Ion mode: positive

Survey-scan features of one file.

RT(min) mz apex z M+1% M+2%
15.91 610.634 4.6e1 - - -
15.91 524.524 4.1e1 - - -
15.91 621.614 3.5e1 - - -
15.91 589.557 2.6e1 - - -
15.91 645.633 2.3e1 - - -
15.92 666.696 3.5e1 - - -
15.92 534.507 3.2e1 - - -
15.92 553.553 2.7e1 - - -
15.92 520.493 2.4e1 - - -
15.92 528.552 2.2e1 - - -
15.92 110.021 1.9e1 - - -
15.92 675.656 1.7e1 - - -
15.92 511.511 1.5e1 - - -
15.93 662.656 4.1e1 - - -
15.93 664.671 3.6e1 - - -
15.93 523.497 2.5e1 - - -
15.93 137.967 1.3e1 - - -
15.93 114.018 1.2e1 - - -
15.94 609.622 3.3e1 - - -
15.94 560.526 3.2e1 - - -
15.94 508.505 3.2e1 - - -
15.94 113.017 2.8e1 - - -
15.94 700.675 2.3e1 - - -
15.94 653.678 1.8e1 - - -
15.94 157.093 1.2e1 - - -
15.95 594.602 5.9e1 - - -
15.95 634.631 5.1e1 - - -
15.95 618.600 4.9e1 - - -
15.95 548.520 4.3e1 - - -
15.95 526.545 3.4e1 - - -
15.95 617.593 2.8e1 - - -
15.95 637.643 2.6e1 - - -
15.95 684.664 2.0e1 - - -
15.95 693.709 1.0e1 - - -
15.96 143.967 5.5e1 - - -
15.96 140.999 3.9e1 - - -
15.96 548.527 3.7e1 - - -
15.96 591.574 3.5e1 - - -
15.96 522.501 3.4e1 - - -
15.96 644.616 3.3e1 - - -
15.96 556.582 3.0e1 - - -
15.96 506.476 1.7e1 - - -
15.96 518.473 1.6e1 - - -
15.96 744.738 1.1e1 - - -
15.97 141.975 4.9e1 - - -
15.97 602.567 4.7e1 - - -
15.97 567.574 3.2e1 - - -
15.97 646.647 3.1e1 - - -
15.97 521.500 1.7e1 - - -
15.97 165.993 1.5e1 - - -
15.97 536.526 4.4e1 - - -
15.97 676.673 3.4e1 - - -
15.97 690.691 3.3e1 - - -
15.97 631.613 1.8e1 - - -
15.98 616.594 3.9e1 - - -
15.98 563.534 2.7e1 - - -
15.98 704.680 2.3e1 - - -
15.98 615.574 2.3e1 - - -
15.98 685.640 1.4e1 - - -
15.99 228.204 5.6e1 - - -
15.99 186.984 2.1e1 - - -
16.00 590.575 4.7e1 - - -
16.00 583.597 2.3e1 - - -
16.00 706.714 2.3e1 - - -
16.00 668.630 2.2e1 - - -
16.00 410.233 2.1e1 - - -
16.00 715.201 2.0e1 - - -
16.00 110.024 1.8e1 - - -
16.00 671.634 1.8e1 - - -
16.01 622.639 6.1e1 - - -
16.01 665.391 3.3e1 - - -
16.01 633.612 3.3e1 - - -
16.01 650.677 3.3e1 - - -
16.01 492.272 2.5e1 - - -
16.01 559.510 1.4e1 - - -
16.02 538.546 5.2e1 - - -
16.02 539.547 3.0e1 - - -
16.02 508.497 2.7e1 - - -
16.02 103.960 2.4e1 - - -
16.02 310.580 2.2e1 - - -
16.02 273.171 2.2e1 - - -
16.02 557.481 1.1e1 - - -
16.02 200.169 5.4e1 - - -
16.02 610.633 5.3e1 - - -
16.02 332.306 3.7e1 - - -
16.02 674.653 3.1e1 - - -
16.02 647.625 2.8e1 - - -
16.02 629.595 2.0e1 - - -
16.02 405.362 1.0e1 - - -
16.03 632.615 4.8e1 - - -
16.03 588.562 4.1e1 - - -
16.03 616.582 3.7e1 - - -
16.03 635.627 3.1e1 - - -
16.03 641.591 2.9e1 - - -
16.03 112.522 2.4e1 - - -
16.03 520.494 2.0e1 - - -
16.03 484.500 2.0e1 - - -
16.03 115.967 2.0e1 - - -
16.04 538.538 4.7e1 - - -
16.04 141.964 3.6e1 - - -
16.04 546.511 2.6e1 - - -
16.04 617.579 2.5e1 - - -
16.04 422.400 1.1e1 - - -
16.05 427.347 2.7e1 - - -
16.05 627.579 1.8e1 - - -
16.05 521.487 1.7e1 - - -
16.05 518.486 1.2e1 - - -
16.06 582.599 5.4e1 - - -
16.06 548.529 4.5e1 - - -
16.06 553.558 4.3e1 - - -
16.06 512.530 3.7e1 - - -
16.06 660.654 3.2e1 - - -
16.06 595.603 3.1e1 - - -
16.06 563.548 2.7e1 - - -
16.07 632.625 4.9e1 - - -
16.07 647.639 3.2e1 - - -
16.07 688.682 2.6e1 - - -
16.07 586.544 2.6e1 - - -
16.07 686.660 2.0e1 - - -
16.07 598.629 1.9e1 - - -
16.07 110.020 1.2e1 - - -
16.07 530.483 1.1e1 - - -
16.07 101.014 1.0e1 - - -
16.08 567.583 4.2e1 - - -
16.08 605.585 3.4e1 - - -
16.08 141.990 3.4e1 - - -
16.08 672.646 3.0e1 - - -
16.08 102.095 1.8e1 - - -
16.08 273.178 1.7e1 - - -
16.08 746.763 1.4e1 - - -
16.08 638.669 3.9e1 - - -
16.08 243.894 3.4e1 - - -
16.08 560.534 3.4e1 - - -
16.08 684.647 2.0e1 - - -
16.08 732.740 1.5e1 - - -
16.08 505.458 1.4e1 - - -
16.09 636.647 6.0e1 - - -
16.09 576.562 5.3e1 - - -
16.09 646.634 4.7e1 - - -
16.09 619.596 3.0e1 - - -
16.09 542.578 2.7e1 - - -
16.09 643.606 2.2e1 - - -
16.09 142.993 1.1e1 - - -
16.10 568.583 5.7e1 - - -
16.10 616.600 3.4e1 - - -
16.10 589.559 2.7e1 - - -
16.10 715.208 2.1e1 - - -
16.11 510.513 3.6e1 - - -
16.11 565.563 3.2e1 - - -
16.11 600.557 2.7e1 - - -
16.12 522.520 3.7e1 - - -
16.12 182.199 2.6e1 - - -
16.12 141.963 2.5e1 - - -
16.12 496.481 2.4e1 - - -
16.12 339.351 1.8e1 - - -
16.12 486.497 1.3e1 - - -
16.12 470.488 1.3e1 - - -
16.12 483.468 1.3e1 - - -
16.13 606.605 5.9e1 - - -
16.13 604.593 4.9e1 - - -
16.13 593.582 3.8e1 - - -
16.13 485.268 2.8e1 - - -
16.13 551.535 2.8e1 - - -
16.13 555.571 2.6e1 - - -
16.13 103.963 2.1e1 - - -
16.13 541.577 1.7e1 - - -
16.13 284.310 1.6e1 - - -
16.13 604.584 5.5e1 - - -
16.13 522.508 4.2e1 - - -
16.13 519.478 1.4e1 - - -
16.13 509.495 1.3e1 - - -
16.14 554.577 4.8e1 - - -
16.14 610.622 4.4e1 - - -
16.14 484.497 1.7e1 - - -
16.14 273.171 1.7e1 - - -
16.14 533.473 1.5e1 - - -
16.14 170.104 1.1e1 - - -
16.15 524.524 5.1e1 - - -
16.15 660.646 2.9e1 - - -
16.15 688.663 2.8e1 - - -
16.15 690.701 2.7e1 - - -
16.15 617.594 2.6e1 - - -
16.15 217.119 1.3e1 - - -
16.15 500.515 1.1e1 - - -
16.16 538.545 4.4e1 - - -
16.16 228.204 4.2e1 - - -
16.16 659.634 2.2e1 - - -
16.16 514.540 1.8e1 - - -
16.16 113.022 1.7e1 - - -
16.17 671.656 3.5e1 - - -
16.17 579.569 3.0e1 - - -
16.17 662.669 3.0e1 - - -
16.17 358.325 2.9e1 - - -
16.17 612.647 2.5e1 - - -
16.17 142.995 1.1e1 - - -
16.17 724.706 9.1e0 - - -
16.18 636.653 5.1e1 - - -
16.18 250.183 3.9e1 - - -
16.18 672.654 3.4e1 - - -
16.18 251.201 3.4e1 - - -
16.18 676.664 2.8e1 - - -
16.18 658.640 2.7e1 - - -
16.18 572.519 2.2e1 - - -
16.18 186.994 1.8e1 - - -
16.19 146.987 5.0e1 - - -
16.19 607.602 4.2e1 - - -
16.19 621.611 3.6e1 - - -
16.19 539.541 2.5e1 - - -
16.19 549.529 2.3e1 - - -
16.19 642.598 1.9e1 - - -
16.19 558.503 1.8e1 - - -
16.19 536.536 3.9e1 1 51 -
16.19 141.962 2.8e1 - - -
16.19 534.516 2.7e1 - - -
16.19 639.664 1.6e1 - - -
16.20 566.573 5.8e1 1 56 -
16.20 590.575 5.1e1 - - -
16.20 662.657 3.8e1 - - -
16.20 508.502 2.4e1 - - -
16.20 560.531 2.3e1 - - -
16.20 656.611 2.3e1 - - -
16.20 157.090 1.2e1 - - -
16.21 182.195 2.9e1 - - -
16.21 615.553 2.4e1 - - -
16.21 546.517 2.3e1 - - -
16.21 714.695 2.1e1 - - -
16.21 149.035 1.2e1 - - -
16.22 648.648 4.1e1 - - -
16.23 608.616 5.5e1 - - -
16.23 485.285 4.8e1 - - -
16.23 536.525 4.2e1 - - -
16.23 603.572 3.3e1 - - -
16.23 664.668 3.1e1 - - -
16.23 633.611 2.7e1 - - -
16.23 141.000 2.5e1 - - -
16.23 730.732 1.7e1 - - -
16.23 145.960 1.5e1 - - -
16.23 110.022 1.1e1 - - -
16.24 638.662 3.8e1 - - -
16.24 650.657 4.2e1 - - -
16.24 634.160 2.5e1 - - -
16.24 708.701 2.5e1 - - -
16.24 686.657 2.2e1 - - -
16.24 679.687 2.1e1 - - -
16.24 744.696 1.5e1 - - -
16.24 721.717 1.4e1 - - -
16.24 699.621 1.2e1 - - -
16.25 596.617 4.8e1 - - -
16.25 586.538 3.2e1 - - -
16.25 508.494 2.8e1 - - -
16.25 549.538 2.4e1 - - -
16.25 532.491 1.8e1 - - -
16.25 627.570 1.5e1 - - -
16.25 365.111 1.1e1 - - -
16.26 636.646 4.8e1 - - -
16.26 576.561 4.0e1 - - -
16.26 581.591 3.8e1 - - -
16.26 600.552 3.5e1 - - -
16.26 561.510 2.2e1 - - -
16.26 141.993 1.7e1 - - -
16.26 528.558 1.6e1 - - -
16.26 136.023 1.1e1 - - -
16.27 578.574 5.9e1 - - -
16.27 568.588 4.6e1 - - -
16.27 591.567 2.9e1 - - -
16.27 628.584 2.8e1 - - -
16.27 572.532 2.3e1 - - -
16.27 498.499 1.8e1 - - -
16.28 540.553 3.5e1 - - -
16.28 599.534 1.4e1 - - -
16.28 518.484 1.0e1 - - -
16.29 652.678 3.5e1 - - -
16.29 141.966 3.2e1 - - -
16.29 319.308 3.0e1 - - -
16.29 570.602 2.1e1 - - -
16.29 470.477 1.3e1 - - -
16.30 538.544 4.4e1 - - -
16.30 574.538 3.1e1 - - -
16.30 496.500 3.0e1 - - -
16.30 616.589 4.1e1 - - -
16.30 706.718 1.9e1 - - -
16.30 112.522 1.4e1 - - -
16.31 608.612 6.1e1 - - -
16.31 550.542 4.3e1 - - -
16.31 579.561 3.5e1 - - -
16.31 553.561 2.8e1 - - -
16.31 406.348 2.5e1 - - -
16.31 560.520 2.5e1 - - -
16.31 547.504 1.5e1 - - -
16.31 113.017 1.2e1 - - -
16.31 507.468 1.2e1 - - -
16.32 622.634 4.6e1 - - -
16.32 522.519 2.5e1 - - -
16.32 506.475 2.0e1 - - -
16.32 700.669 2.0e1 - - -
16.32 111.523 2.0e1 - - -
16.32 217.116 1.7e1 - - -
16.32 537.522 1.5e1 - - -
16.32 494.476 1.5e1 - - -
16.32 685.666 1.2e1 - - -
16.33 139.997 3.9e1 - - -
16.33 567.570 3.7e1 - - -
16.33 102.133 3.4e1 - - -
16.33 617.590 3.2e1 - - -
16.33 653.588 1.3e1 - - -
16.33 463.293 1.2e1 - - -
16.34 608.627 6.1e1 - - -
16.34 610.633 4.1e1 - - -
16.34 551.542 3.2e1 - - -
16.34 649.653 2.5e1 - - -
16.34 539.552 2.0e1 - - -
16.34 533.486 1.7e1 - - -
16.34 613.538 1.4e1 - - -
16.34 545.481 1.3e1 - - -
16.35 580.587 5.7e1 - - -
16.35 568.580 4.4e1 - - -
16.35 273.173 2.2e1 - - -
16.35 597.638 2.0e1 - - -
16.35 673.653 2.0e1 - - -
16.35 521.499 1.2e1 - - -
16.35 228.199 1.1e1 - - -
16.35 524.519 3.0e1 - - -
16.35 443.344 1.0e1 - - -
16.36 634.641 4.9e1 - - -
16.36 690.676 2.8e1 - - -
16.36 186.987 1.4e1 - - -
16.36 236.170 1.1e1 - - -
16.37 660.637 3.5e1 - - -
16.37 674.672 3.2e1 - - -
16.37 182.970 2.3e1 - - -
16.37 570.491 2.0e1 - - -
16.37 482.443 1.8e1 - - -
16.37 601.557 1.8e1 - - -
16.37 720.707 1.7e1 - - -
16.37 102.093 1.4e1 - - -
16.37 149.033 1.2e1 - - -
16.37 142.105 1.1e1 - - -
16.38 620.619 5.2e1 - - -
16.38 406.342 2.3e1 - - -
16.38 365.112 1.1e1 - - -
16.39 604.589 4.6e1 - - -
16.39 593.567 3.8e1 - - -
16.39 927.272 2.4e1 - - -
16.39 484.506 1.5e1 - - -
16.39 519.477 1.3e1 - - -
16.40 522.510 3.4e1 - - -
16.40 684.649 1.9e1 - - -
16.40 413.290 1.9e1 - - -
16.40 105.958 1.6e1 - - -
16.40 705.684 1.6e1 - - -
16.40 245.890 1.0e1 - - -
16.40 185.120 1.0e1 - - -
16.41 622.637 5.0e1 - - -
16.41 582.593 4.9e1 - - -
16.41 618.599 4.9e1 - - -
16.41 574.534 3.4e1 - - -
16.41 540.562 3.1e1 - - -
16.41 732.731 1.1e1 - - -
16.41 643.299 4.1e1 - - -
16.41 602.565 3.7e1 - - -
16.41 595.593 3.4e1 - - -
16.41 619.594 2.9e1 - - -
16.42 184.988 3.2e1 - - -
16.42 637.645 3.0e1 - - -
16.42 690.708 2.9e1 - - -
16.42 534.514 2.8e1 - - -
16.42 520.499 2.1e1 - - -
16.42 685.636 1.4e1 - - -
16.42 511.497 1.4e1 - - -
16.43 526.536 2.8e1 - - -
16.43 497.498 1.5e1 - - -
16.44 593.587 4.1e1 - - -
16.44 562.544 4.0e1 - - -
16.44 646.635 3.9e1 - - -
16.44 550.533 3.7e1 - - -
16.44 678.681 3.6e1 - - -
16.44 676.685 2.9e1 - - -
16.44 510.507 2.4e1 - - -
16.44 546.521 2.0e1 - - -
16.44 698.673 1.4e1 - - -
16.45 582.605 4.4e1 1 43 -
16.45 576.554 4.2e1 - - -
16.45 556.577 3.5e1 - - -
16.45 616.585 3.0e1 - - -
16.45 649.641 2.4e1 - - -
16.45 575.535 2.0e1 - - -
16.45 587.543 2.0e1 - - -
16.45 640.230 1.1e1 - - -
16.45 703.692 1.1e1 - - -
16.46 552.559 4.5e1 - - -
16.46 634.626 4.5e1 - - -
16.46 603.565 2.9e1 - - -
16.46 143.963 2.4e1 - - -
16.46 523.506 1.7e1 - - -
16.46 715.191 1.4e1 - - -
16.46 697.635 1.2e1 - - -
16.46 146.987 4.1e1 - - -
16.46 648.654 3.9e1 - - -
16.46 565.571 2.4e1 - - -
16.46 480.453 2.1e1 - - -
